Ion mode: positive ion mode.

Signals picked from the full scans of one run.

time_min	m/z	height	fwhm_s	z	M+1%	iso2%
0.06	236.937	1.3e1	4	-	-	-
0.06	114.067	3.0e0	7	-	-	-
0.07	130.968	6.7e1	6	-	-	-
0.07	131.965	5.1e0	3	-	-	-
0.08	143.044	3.0e0	4	-	-	-
0.09	118.949	8.9e0	3	-	-	-
0.11	262.866	3.0e0	2	-	-	-
0.13	156.968	1.5e1	7	-	-	-
0.13	102.087	3.0e0	4	-	-	-
0.14	139.969	2.0e1	3	-	-	-
0.14	145.932	2.0e1	7	-	-	-
0.14	114.974	1.3e1	3	-	-	-
0.15	118.953	5.1e0	4	-	-	-
0.16	112.961	1.1e1	4	-	-	-
0.16	200.996	4.9e0	4	-	-	-
0.16	137.063	4.1e0	5	-	-	-
0.19	130.970	7.3e1	6	-	-	-
0.19	186.962	5.1e1	8	-	-	-
0.19	112.016	5.1e0	2	-	-	-
0.20	102.105	4.5e0	7	-	-	-
0.21	195.928	3.1e0	6	-	-	-
0.23	142.971	1.4e1	3	-	-	-
0.24	158.013	2.0e1	6	-	-	-
0.24	129.044	1.3e1	5	-	-	-
0.24	110.034	2.0e0	4	-	-	-
0.25	111.030	2.2e1	9	-	-	-
0.25	117.931	1.3e1	5	-	-	-
0.25	282.906	3.0e0	5	-	-	-
0.26	107.956	1.0e1	2	-	-	-
0.26	179.086	4.6e0	5	-	-	-
0.26	131.977	4.1e0	4	-	-	-
0.26	105.960	3.0e0	4	-	-	-
0.26	176.998	3.0e0	3	-	-	-
0.27	113.967	2.9e1	9	-	-	-
0.27	297.082	7.1e0	4	-	-	-
0.27	106.987	4.2e0	3	-	-	-
0.30	111.020	1.6e1	5	-	-	-
0.31	183.004	1.6e1	4	-	-	-
0.31	141.002	6.3e0	3	-	-	-
0.31	239.918	3.0e0	3	-	-	-
0.32	102.022	8.1e0	4	-	-	-
0.32	175.026	4.9e0	4	-	-	-
0.33	130.972	6.4e1	15	-	-	-
0.35	237.942	4.1e0	4	-	-	-
0.35	111.963	2.0e0	3	-	-	-
0.36	114.970	8.1e0	5	-	-	-
0.37	237.942	4.1e0	4	-	-	-
0.38	186.953	3.6e1	6	-	-	-
0.38	102.095	6.8e0	4	-	-	-
0.38	100.508	4.1e0	5	-	-	-
0.38	100.931	3.0e0	6	-	-	-
0.38	485.778	2.0e0	4	-	-	-
0.39	653.695	2.0e0	5	-	-	-
0.40	159.970	1.2e1	4	-	-	-
0.40	101.043	8.1e0	6	-	-	-
0.40	117.926	5.4e0	3	-	-	-
0.41	119.053	1.1e1	3	-	-	-
0.41	171.992	1.1e1	4	-	-	-
0.41	111.984	3.0e0	9	-	-	-
0.43	139.963	1.4e1	4	-	-	-
0.44	111.030	2.2e1	3	-	-	-
0.46	174.987	2.0e0	3	-	-	-
0.46	116.988	2.0e0	5	-	-	-
0.47	143.958	2.6e1	5	-	-	-
0.48	107.954	8.1e0	4	-	-	-
0.48	155.018	6.1e0	5	-	-	-
0.49	112.964	1.0e1	5	-	-	-
0.50	139.015	7.1e0	4	-	-	-
0.50	391.309	4.1e0	3	-	-	-
0.52	110.016	4.1e0	4	-	-	-
0.52	101.960	2.0e0	7	-	-	-
0.53	241.889	1.3e1	3	-	-	-
0.56	118.937	9.1e0	4	-	-	-
0.57	147.035	5.1e0	4	-	-	-
0.57	148.961	4.1e0	3	-	-	-
0.57	159.957	1.2e1	8	-	-	-
0.59	175.043	5.1e0	4	-	-	-
0.61	179.069	6.1e0	5	-	-	-
0.61	107.075	4.1e0	4	-	-	-
0.62	117.933	1.0e1	4	-	-	-
0.63	143.983	1.3e1	4	-	-	-
0.63	113.968	2.4e1	9	-	-	-
0.63	165.974	3.0e0	6	-	-	-
0.67	146.167	6.3e1	5	-	-	-
0.68	157.036	1.2e1	5	-	-	-
0.69	105.004	4.1e1	3	-	-	-
0.70	272.938	3.0e1	3	-	-	-
0.70	151.957	2.8e1	3	-	-	-
0.70	160.998	2.1e1	3	-	-	-
0.70	485.764	7.1e0	4	-	-	-
0.71	123.042	3.7e1	3	-	-	-
0.71	526.879	2.4e1	4	-	-	-
0.72	268.951	9.5e1	4	-	-	-
0.72	152.040	7.0e1	5	-	-	-
0.72	444.820	6.4e1	4	-	-	-
0.73	202.981	7.9e1	4	-	-	-
0.73	153.038	7.1e1	3	-	-	-
0.78	207.892	8.8e1	3	-	-	-
0.79	1034.525	9.3e1	3	-	-	-
0.85	304.163	4.1e1	3	-	-	-
